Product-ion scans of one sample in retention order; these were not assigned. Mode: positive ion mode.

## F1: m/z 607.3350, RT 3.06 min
230.102;1.00
365.213;0.23
337.214;0.19
231.106;0.16
213.150;0.15
136.059;0.14
183.137;0.10
213.075;0.09
185.151;0.09
217.121;0.09
594.326;0.09
399.196;0.08
155.065;0.08
120.065;0.07
86.077;0.07
245.117;0.05
252.123;0.05
232.110;0.05
116.055;0.05
211.132;0.04
562.262;0.04
233.117;0.04

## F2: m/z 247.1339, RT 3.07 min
120.061;1.00
174.115;0.87
197.112;0.15
85.021;0.14
117.054;0.14
113.020;0.13
103.034;0.11
175.117;0.09
152.936;0.08
85.056;0.07
113.092;0.07
114.024;0.07
148.062;0.07
171.080;0.07
201.122;0.07
219.131;0.07
104.033;0.07
89.017;0.06
172.102;0.06
188.996;0.06
164.974;0.06
121.067;0.05
155.070;0.05
164.910;0.05
184.100;0.05
129.050;0.05
239.027;0.05
137.057;0.05
228.089;0.05
156.071;0.04

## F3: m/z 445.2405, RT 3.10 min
136.060;1.00
229.144;0.76
217.122;0.45
235.133;0.36
383.223;0.28
245.119;0.27
155.067;0.25
399.196;0.19
286.169;0.19
230.148;0.12
137.064;0.11
218.126;0.09
252.125;0.09
127.071;0.08
384.225;0.07
254.141;0.06
263.129;0.06
400.200;0.05
337.222;0.05
236.136;0.05
246.119;0.04
287.175;0.04
183.137;0.04

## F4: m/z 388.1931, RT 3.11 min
171.136;1.00
368.666;0.74
320.136;0.41
359.659;0.36
166.071;0.29
369.170;0.27
297.143;0.26
362.155;0.24
361.660;0.22
360.665;0.21
346.669;0.20
177.092;0.18
84.024;0.17
345.655;0.15
311.128;0.15
369.667;0.15
120.064;0.15
197.119;0.13
116.052;0.13
384.662;0.13
172.138;0.13
347.670;0.13
370.670;0.12
332.166;0.12

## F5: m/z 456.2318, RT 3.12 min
136.060;1.00
235.133;0.23
439.189;0.11
137.062;0.10
292.114;0.10
383.221;0.10
217.123;0.07
236.137;0.07
229.143;0.07
405.200;0.07
325.166;0.06
120.063;0.06
312.909;0.05
171.098;0.05
86.077;0.05
263.123;0.04
271.143;0.04

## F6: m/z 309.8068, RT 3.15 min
136.059;1.00
86.078;0.75
91.035;0.48
223.079;0.18
119.034;0.18
294.091;0.15
243.087;0.14
308.103;0.13
84.064;0.13
129.086;0.12
168.023;0.11
204.934;0.11
192.044;0.11
238.049;0.11
167.055;0.11
179.011;0.10
207.112;0.10
303.958;0.10
308.138;0.10
193.079;0.10
218.130;0.10
305.715;0.10
305.267;0.10
238.147;0.09
283.034;0.09
305.108;0.09
201.095;0.09
242.049;0.09
286.775;0.09
87.080;0.09

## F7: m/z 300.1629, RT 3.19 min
130.049;1.00
131.054;0.19
86.079;0.15
95.063;0.12
173.080;0.11
259.170;0.11
139.070;0.11
167.979;0.09
186.071;0.09
140.087;0.08
208.129;0.08
228.170;0.08
154.127;0.08
204.991;0.08
230.071;0.08
278.857;0.07
223.021;0.07
225.060;0.07
243.082;0.07
102.952;0.07
159.078;0.07
252.946;0.07
221.912;0.07
170.037;0.06
225.123;0.06
112.072;0.05
128.034;0.05
298.049;0.05
156.924;0.05
236.919;0.05
126.988;0.04

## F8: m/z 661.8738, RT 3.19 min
245.102;1.00
583.320;0.26
496.309;0.23
129.086;0.21
86.077;0.19
472.292;0.15
397.237;0.15
593.365;0.13
120.062;0.13
300.183;0.12
246.103;0.11
143.065;0.11
296.187;0.10
215.125;0.09
427.262;0.09
244.119;0.09
102.034;0.08
343.186;0.08
342.175;0.08
355.154;0.07
299.177;0.07
584.321;0.07
193.078;0.07
226.141;0.07
112.062;0.07
455.262;0.07
84.026;0.07
173.117;0.07
398.240;0.06
585.301;0.06
304.107;0.06
538.289;0.06
93.025;0.06
298.165;0.06
340.190;0.06
130.041;0.06

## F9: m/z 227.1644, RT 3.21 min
86.076;1.00
154.144;0.61
114.075;0.25
98.077;0.19
199.165;0.18
182.142;0.15
84.940;0.15
114.028;0.08
200.168;0.07
118.929;0.07
91.033;0.06
112.938;0.05
126.040;0.05
154.014;0.05
98.968;0.05
206.070;0.05
189.066;0.04
134.975;0.04
165.968;0.04
110.049;0.04

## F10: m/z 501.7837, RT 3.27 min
229.143;1.00
136.059;0.72
86.076;0.52
383.224;0.45
185.150;0.43
217.121;0.31
230.148;0.22
183.135;0.20
155.068;0.19
120.066;0.18
261.119;0.16
399.197;0.15
245.119;0.14
408.192;0.13
233.120;0.13
246.125;0.11
213.150;0.11
384.227;0.11
156.070;0.10
129.084;0.09
367.226;0.08
300.151;0.08
456.663;0.08
492.249;0.08
172.107;0.08
273.125;0.08
358.207;0.07
484.285;0.07
483.181;0.07
315.154;0.07
251.132;0.07
376.214;0.07
456.912;0.06
353.962;0.06
370.150;0.06
182.070;0.06

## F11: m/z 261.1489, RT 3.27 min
120.064;1.00
216.133;0.20
188.131;0.19
114.075;0.17
86.075;0.16
132.062;0.09
145.085;0.07
162.925;0.05
131.067;0.05
113.897;0.05
185.034;0.05
189.140;0.05
84.063;0.05
84.940;0.05
148.063;0.05
150.876;0.05
79.034;0.04
83.041;0.04
105.052;0.04
91.036;0.04
170.092;0.04
199.092;0.04
121.069;0.04
165.067;0.04

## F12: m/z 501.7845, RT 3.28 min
229.145;1.00
213.148;0.89
185.152;0.82
136.060;0.67
383.220;0.65
217.122;0.52
286.170;0.49
155.065;0.42
245.120;0.40
86.076;0.40
230.147;0.30
384.224;0.24
127.071;0.20
110.055;0.20
261.109;0.20
218.128;0.19
399.197;0.17
214.157;0.16
211.128;0.16
415.195;0.15
233.117;0.14
331.078;0.14
120.068;0.13
394.812;0.13
235.126;0.12
437.199;0.12
136.019;0.11
434.530;0.11
490.681;0.11
412.985;0.11
373.810;0.11
298.110;0.11
339.246;0.11
219.124;0.10
415.080;0.10
91.036;0.10

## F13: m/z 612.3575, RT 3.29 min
344.173;1.00
583.322;0.88
199.133;0.68
171.135;0.63
227.090;0.47
245.103;0.46
345.174;0.37
455.261;0.33
86.076;0.30
199.101;0.29
486.269;0.28
229.107;0.27
342.173;0.26
120.064;0.24
229.142;0.23
555.318;0.21
584.337;0.19
84.061;0.18
247.118;0.17
148.044;0.16
359.204;0.16
338.132;0.16
118.069;0.15
376.729;0.15
110.053;0.15
157.087;0.14
102.039;0.14
129.084;0.14
101.051;0.14
292.167;0.13
610.325;0.12
328.210;0.12
201.112;0.11
197.117;0.11
326.162;0.11
155.065;0.11

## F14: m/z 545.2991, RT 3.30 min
201.111;1.00
173.115;0.66
229.143;0.65
383.223;0.48
261.114;0.37
155.064;0.34
87.037;0.24
120.063;0.23
263.126;0.23
217.121;0.21
426.277;0.20
84.061;0.19
86.078;0.16
245.115;0.15
116.052;0.15
342.178;0.14
286.168;0.14
202.108;0.14
283.133;0.14
301.193;0.14
136.061;0.13
230.148;0.13
453.124;0.13
399.193;0.12
355.145;0.12
337.222;0.12
479.927;0.11
384.229;0.11
408.185;0.11
466.202;0.11
183.134;0.11
197.093;0.11
373.161;0.11
122.078;0.10
300.171;0.10
309.187;0.10

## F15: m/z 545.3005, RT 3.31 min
229.142;1.00
201.112;0.60
383.220;0.54
173.115;0.49
399.194;0.35
286.164;0.34
155.068;0.32
245.119;0.30
217.124;0.23
300.187;0.22
301.188;0.22
261.110;0.21
116.052;0.19
392.165;0.19
136.058;0.17
384.232;0.17
120.065;0.16
453.210;0.16
236.137;0.15
270.133;0.14
400.202;0.14
86.081;0.14
332.156;0.14
220.921;0.13
279.128;0.12
314.140;0.11
233.121;0.11
129.087;0.10
164.909;0.10
414.125;0.10
240.156;0.10
263.081;0.10
407.437;0.10
433.290;0.10
285.130;0.10
440.237;0.10

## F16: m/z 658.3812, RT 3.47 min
245.103;1.00
355.150;0.25
136.059;0.25
98.044;0.24
246.104;0.24
583.320;0.23
129.082;0.22
344.177;0.22
342.172;0.22
227.096;0.21
104.032;0.20
631.988;0.20
169.123;0.19
110.053;0.19
197.114;0.19
245.068;0.18
195.092;0.18
575.290;0.16
217.119;0.15
409.252;0.15
438.883;0.15
486.270;0.15
427.270;0.15
425.248;0.14
584.322;0.14
580.848;0.14
586.805;0.14
253.105;0.14
593.317;0.14
170.120;0.13
524.292;0.13
296.161;0.13
329.194;0.13
360.167;0.13
549.301;0.13
551.456;0.12

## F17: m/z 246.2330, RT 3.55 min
246.234;1.00
88.058;0.26
228.226;0.22
106.068;0.15
120.063;0.09
85.083;0.05
192.876;0.05
102.069;0.05
202.065;0.05
144.947;0.04
147.916;0.04
173.119;0.04
100.056;0.04
182.076;0.04
203.196;0.04
86.074;0.03
167.029;0.03
163.019;0.03
238.882;0.03
140.897;0.03
202.201;0.03
219.076;0.03

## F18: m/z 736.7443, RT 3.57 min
200.127;1.00
474.738;0.39
86.078;0.30
227.096;0.30
136.061;0.28
344.173;0.26
308.189;0.25
171.072;0.22
120.065;0.21
638.359;0.20
219.129;0.20
230.098;0.20
475.243;0.20
666.369;0.20
226.115;0.16
524.275;0.16
253.156;0.16
451.279;0.16
552.770;0.16
718.445;0.16
425.880;0.16
197.159;0.15
102.040;0.15
201.108;0.14
631.330;0.14
690.390;0.14
129.086;0.14
605.309;0.14
210.092;0.14
583.326;0.14
686.579;0.14
502.815;0.13
143.099;0.13
666.027;0.13
201.080;0.13
467.256;0.13

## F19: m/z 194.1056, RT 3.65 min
135.027;1.00
107.031;0.54
194.106;0.22
136.032;0.19
149.951;0.10
136.985;0.09
131.989;0.09
188.970;0.09
80.042;0.08
132.915;0.08
84.939;0.07
174.089;0.07
134.081;0.06
132.952;0.06
100.059;0.05
160.981;0.05
189.051;0.05
178.005;0.04

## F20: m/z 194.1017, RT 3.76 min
135.027;1.00
107.033;0.74
98.041;0.20
98.971;0.16
136.035;0.11
149.026;0.10
95.031;0.10
105.026;0.09
137.032;0.09
166.096;0.09
136.080;0.09
194.101;0.09
152.887;0.08
137.053;0.08
156.019;0.08
152.051;0.08
99.999;0.06

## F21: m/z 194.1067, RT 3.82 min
135.029;1.00
107.032;0.74
194.107;0.38
133.049;0.12
136.034;0.09
123.077;0.09
124.093;0.09
154.058;0.09
176.018;0.09
102.928;0.08
187.048;0.08
159.083;0.08
135.076;0.07
163.060;0.07
118.902;0.06
76.906;0.06
137.057;0.06
136.915;0.06
178.987;0.06

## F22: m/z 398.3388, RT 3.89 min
398.339;1.00
219.959;0.13
323.043;0.12
219.108;0.11
309.912;0.11
82.925;0.10
330.908;0.10
329.192;0.10
119.937;0.09
158.981;0.09
254.926;0.09
124.071;0.09
375.203;0.09
216.982;0.09
337.848;0.09
236.858;0.08
131.956;0.08
339.870;0.08
248.940;0.07
396.307;0.07
246.940;0.07
245.036;0.05
270.070;0.05

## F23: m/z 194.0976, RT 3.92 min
135.027;1.00
107.031;0.42
136.031;0.19
105.052;0.17
192.076;0.13
123.022;0.12
149.945;0.11
97.970;0.09
107.016;0.09
168.911;0.09
84.936;0.08
134.909;0.07
138.036;0.07
149.092;0.06
148.093;0.05
146.956;0.05

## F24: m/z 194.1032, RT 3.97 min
107.031;1.00
135.029;0.95
98.041;0.14
113.919;0.12
142.001;0.11
144.928;0.10
136.029;0.09
141.007;0.08
151.987;0.05

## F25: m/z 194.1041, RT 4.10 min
107.031;1.00
135.027;0.76
136.029;0.14
91.034;0.07
90.013;0.07
146.068;0.06
98.047;0.06
149.085;0.05
126.989;0.04
109.910;0.04
114.942;0.04
133.047;0.04

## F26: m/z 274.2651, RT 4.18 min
274.266;1.00
88.056;0.17
106.069;0.14
256.255;0.13
102.073;0.07
230.237;0.03
257.260;0.03
85.085;0.02
136.048;0.01
129.004;0.01
233.061;0.01
137.974;0.01
205.900;0.01
187.951;0.01
268.903;0.01
190.901;0.01
108.074;0.01
123.063;0.01
256.878;0.01
134.079;0.01
117.924;0.01
102.950;0.01
145.087;0.01
228.946;0.01

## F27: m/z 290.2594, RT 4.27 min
242.241;1.00
290.261;0.30
243.248;0.20
88.056;0.17
210.989;0.14
239.979;0.14
116.055;0.12
218.969;0.12
167.935;0.11
249.108;0.10
163.100;0.10
196.929;0.10
272.253;0.10
83.066;0.09
178.920;0.09
216.904;0.09
170.002;0.08
153.007;0.08
220.933;0.08
119.990;0.08
206.114;0.08
261.119;0.08
228.927;0.07
88.977;0.07
163.937;0.06
110.053;0.06
190.981;0.05

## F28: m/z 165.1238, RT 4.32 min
84.940;1.00
82.043;0.21
103.033;0.16
123.027;0.13
129.046;0.11
105.012;0.11
96.007;0.10
103.990;0.10
128.943;0.09
122.014;0.08
81.037;0.08
107.055;0.08
119.069;0.07
102.952;0.07
120.064;0.06
163.116;0.05

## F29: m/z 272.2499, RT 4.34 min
254.236;1.00
100.056;0.88
256.255;0.38
86.040;0.22
106.070;0.22
88.056;0.12
102.073;0.10
118.075;0.10
230.239;0.10
158.918;0.08
167.068;0.07
84.936;0.06
85.075;0.06
254.297;0.06
92.031;0.06
124.070;0.06
198.061;0.06
176.923;0.06
210.213;0.06
145.029;0.05
173.054;0.05
270.301;0.05
84.062;0.05
102.037;0.05
184.899;0.05
119.067;0.05
114.900;0.05
196.991;0.05
235.183;0.05
188.103;0.05
192.900;0.05
174.884;0.04
201.009;0.04
133.047;0.04
87.045;0.04
192.929;0.04

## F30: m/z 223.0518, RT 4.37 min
207.020;1.00
190.990;0.94
209.006;0.26
84.941;0.22
91.037;0.19
183.926;0.18
180.079;0.16
148.949;0.15
106.967;0.14
197.959;0.14
192.986;0.13
190.955;0.13
200.939;0.13
151.008;0.12
194.898;0.12
211.180;0.12
187.020;0.11
215.977;0.11
97.949;0.11
97.973;0.11
214.973;0.10
101.930;0.10
108.036;0.10
174.940;0.10
176.966;0.10
221.272;0.10
189.007;0.09
184.916;0.09
206.858;0.08
208.021;0.08
182.983;0.08
162.915;0.07
191.991;0.07
155.960;0.06
190.010;0.06

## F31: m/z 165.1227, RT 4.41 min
84.940;1.00
103.036;0.24
105.018;0.10
124.072;0.10
122.058;0.09
123.027;0.08
157.026;0.08
118.984;0.07
120.061;0.07
152.939;0.07
95.038;0.07
150.041;0.06
132.991;0.06
98.956;0.05

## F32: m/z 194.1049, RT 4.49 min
135.028;1.00
107.030;0.80
177.085;0.11
133.050;0.11
127.966;0.10
112.927;0.09
194.106;0.08
110.958;0.08
154.061;0.08
186.945;0.08
147.079;0.06
132.890;0.05

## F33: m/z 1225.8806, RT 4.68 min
373.269;1.00
355.258;0.41
817.587;0.40
374.272;0.25
818.590;0.20
799.576;0.11
356.261;0.11
391.280;0.09
819.594;0.06
800.578;0.06
375.275;0.04

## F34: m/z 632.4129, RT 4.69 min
355.258;1.00
356.262;0.25
431.272;0.22
465.251;0.22
373.267;0.19
447.237;0.13
374.273;0.08
337.244;0.06
432.276;0.06
448.241;0.04
483.258;0.04
466.252;0.04
357.266;0.04

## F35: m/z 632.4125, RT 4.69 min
355.257;1.00
356.260;0.34
465.250;0.24
431.273;0.22
373.268;0.19
447.238;0.15
432.278;0.07
466.254;0.07
483.264;0.05
357.260;0.05

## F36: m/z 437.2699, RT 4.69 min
355.255;1.00
409.176;0.52
434.279;0.40
356.257;0.35
407.162;0.35
427.194;0.30
199.139;0.12
394.199;0.10
273.174;0.10
319.236;0.10
259.151;0.09
390.149;0.09
211.090;0.09
409.654;0.09
230.061;0.08
93.053;0.08
411.218;0.08
185.122;0.08
223.146;0.08
373.196;0.08
319.094;0.07
193.073;0.07
410.172;0.07
425.185;0.06
250.168;0.06
123.100;0.06
142.107;0.06
229.190;0.06
227.128;0.06
408.790;0.06
428.250;0.06
230.131;0.06
261.180;0.06
357.252;0.05
159.101;0.05
327.129;0.05

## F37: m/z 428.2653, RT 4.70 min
355.257;1.00
356.259;0.27
213.153;0.06
245.143;0.06
373.266;0.05
411.215;0.04

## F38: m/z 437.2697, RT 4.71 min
355.255;1.00
434.285;0.52
427.188;0.47
409.176;0.44
356.264;0.32
435.283;0.25
245.146;0.16
425.195;0.16
145.085;0.16
405.150;0.14
213.147;0.14
335.183;0.13
215.168;0.12
420.142;0.12
147.112;0.12
428.194;0.12
125.005;0.11
273.172;0.11
375.273;0.10
382.224;0.10
162.124;0.10
209.066;0.10
233.143;0.10
429.188;0.10
248.165;0.09
393.200;0.09
401.242;0.09
81.053;0.08
159.101;0.08
298.120;0.08
411.161;0.08
391.134;0.07
412.186;0.07
102.044;0.07
347.133;0.07
411.216;0.07

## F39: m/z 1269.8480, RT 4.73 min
861.549;1.00
862.554;0.47
863.560;0.14
453.257;0.10

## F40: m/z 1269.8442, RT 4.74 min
861.550;1.00
862.552;0.51
863.561;0.15
453.257;0.14
857.545;0.05

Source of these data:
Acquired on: maXis
Medium: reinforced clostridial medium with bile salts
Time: 72 h anaerobic incubation
Method: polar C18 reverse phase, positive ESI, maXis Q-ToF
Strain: Propionibacterium acnes HL030PA1
Run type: medium control
Extract: methanol
Dataset: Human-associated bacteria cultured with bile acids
